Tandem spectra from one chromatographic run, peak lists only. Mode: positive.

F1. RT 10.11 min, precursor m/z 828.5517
107.0722:35 146.9800:578 184.0717:179 246.1836:99 343.2905:40 421.2227:58 441.2363:44 450.2169:365 451.2205:143 452.2209:145 453.2265:39 466.2148:44 467.2197:34 468.2298:35 482.2478:75 511.2854:47 513.2443:62 623.4199:63 623.5030:174 624.5111:122 645.3037:40 645.3508:75 645.4860:999 646.4835:575 647.4714:95 649.5248:44 769.3407:43 769.4753:631 770.4857:301 771.4913:95 825.5256:55 825.6578:119 826.5489:76 826.6048:125 826.6420:120 828.5588:685

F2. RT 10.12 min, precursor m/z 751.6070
146.9822:27 184.0687:75 219.1721:18 246.1839:33 269.1513:95 321.1506:19 355.2805:131 356.2840:15 421.2258:107 422.2327:50 423.2049:16 450.1682:17 450.2234:92 451.2152:35 452.2240:34 466.2072:16 501.3174:18 505.3283:30 510.2051:20 510.2711:91 511.2742:29 512.2719:52 531.3491:18 569.4508:15 642.3709:32 691.4707:22 692.3398:15 692.4855:19 693.4488:20 694.3294:17 719.4998:18 748.5481:19 748.6283:25 749.5230:50 749.5682:81 751.6065:999

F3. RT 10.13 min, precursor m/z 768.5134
219.1737:28 246.1837:57 331.2990:256 332.3021:62 422.2227:55 432.2097:33 438.2194:191 439.2232:57 440.2173:58 450.2197:480 451.2225:146 452.2187:176 452.3532:17 453.2256:28 510.2805:74 511.2807:19 544.2618:150 545.2640:55 546.2598:50 547.2686:16 656.3873:797 657.3911:384 658.3870:317 659.3901:97 660.3959:18 768.5126:999

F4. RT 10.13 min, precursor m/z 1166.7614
199.0725:55 299.1620:121 331.2976:22 399.2492:367 400.2516:73 438.2198:41 450.2192:82 451.2199:22 452.2191:30 656.3863:252 657.3900:106 658.3870:86 659.3866:35 768.5132:999 769.5164:583 770.5120:444 771.5157:167 772.5150:33

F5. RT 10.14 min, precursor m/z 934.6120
146.9813:15 246.1864:21 321.1362:10 367.2643:9 421.2335:194 422.2319:31 436.1975:17 450.2192:75 451.2200:42 452.2152:39 453.2292:10 466.2136:24 468.2092:12 498.2827:13 510.1727:17 510.2756:202 511.2818:88 512.2747:57 513.2838:19 526.2734:20 535.4730:21 579.4882:10 668.3613:12 728.4182:10 808.5822:9 811.6102:11 822.4808:12 823.4985:9 867.6555:9 930.5571:10 930.6296:9 931.6085:11 931.6874:22 932.6185:15 932.7286:17 934.6132:999

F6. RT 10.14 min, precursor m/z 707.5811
146.9766:8 177.0431:11 184.0732:11 205.0456:7 221.0545:8 231.1701:6 246.1820:34 309.1413:7 311.0921:12 321.1332:18 355.2758:6 379.1332:6 394.1551:22 421.2337:130 422.2275:18 423.2393:8 423.3263:20 424.3211:8 432.2152:6 450.0880:9 450.2169:224 451.2206:75 452.2177:124 453.2171:32 454.2141:9 466.2054:6 472.3379:7 487.3117:8 506.2936:6 506.3634:23 510.2784:8 641.5220:15 704.5012:9 704.5869:8 705.5381:32 707.5813:999

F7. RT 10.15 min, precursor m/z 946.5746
231.1730:33 421.2336:23 450.2165:102 451.2166:27 452.2201:33 464.3561:25 668.3853:999 669.3885:477 670.3876:402 671.3880:140 672.3910:30 810.5974:24 946.5842:40

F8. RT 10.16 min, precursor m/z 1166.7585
199.0736:42 299.1605:112 331.3006:31 399.2487:343 400.2502:66 421.2319:23 438.2125:35 450.2202:103 451.2227:41 452.2144:45 656.3849:250 657.3920:123 658.3860:96 659.3954:28 768.5102:999 769.5137:544 770.5101:442 771.5142:182 772.5174:27

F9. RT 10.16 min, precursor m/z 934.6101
246.1810:41 421.2309:255 422.2376:56 450.2173:106 451.2296:35 452.2144:39 453.2194:26 466.2074:26 510.2746:999 511.2787:324 512.2747:328 513.2801:102 526.2744:20 931.6296:21 931.6843:23 932.5881:24 932.6207:24 934.6106:913

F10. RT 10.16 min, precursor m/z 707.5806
146.9816:7 219.1702:9 246.1868:31 247.1825:8 309.1378:5 311.1053:12 311.1977:6 321.1492:15 355.2776:6 360.2481:9 380.1370:6 394.1117:7 394.1529:8 421.1066:6 421.2288:112 422.1546:6 422.2273:16 423.2368:7 423.3134:18 424.3212:6 432.2101:9 450.1172:11 450.2171:176 451.2202:72 452.2148:87 453.2223:29 454.2226:9 506.3746:13 641.5074:12 647.5573:8 704.4960:9 704.5511:6 704.5800:7 705.4692:13 705.5314:29 707.5793:999

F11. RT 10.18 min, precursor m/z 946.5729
231.1754:32 246.1816:21 421.2306:39 449.3379:51 450.2164:645 451.2186:198 452.2175:219 453.2220:52 468.2260:76 469.2265:30 470.2338:27 526.2622:21 668.3828:999 669.3865:451 670.3838:410 671.3857:147 672.3895:27 808.5864:22 810.6002:23 946.5840:54

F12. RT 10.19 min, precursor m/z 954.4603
231.1723:18 246.1827:34 421.2274:89 422.2268:35 438.2163:117 439.2169:27 440.2130:36 450.2165:380 451.2227:110 452.2130:201 453.2232:70 454.2276:42 515.2484:31 517.2433:30 526.2618:79 527.2784:32 528.2675:47 669.3881:18 670.3679:18 671.3898:36 672.3891:35 728.2146:24 730.2028:17 840.3380:86 841.3403:60 842.3336:117 843.3469:69 844.3400:54 845.3578:16 950.6183:25 951.6756:20 952.2831:38 952.4620:691 952.6125:17 952.6769:16 954.4614:999

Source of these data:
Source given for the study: animalia
MS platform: maXis
Preparation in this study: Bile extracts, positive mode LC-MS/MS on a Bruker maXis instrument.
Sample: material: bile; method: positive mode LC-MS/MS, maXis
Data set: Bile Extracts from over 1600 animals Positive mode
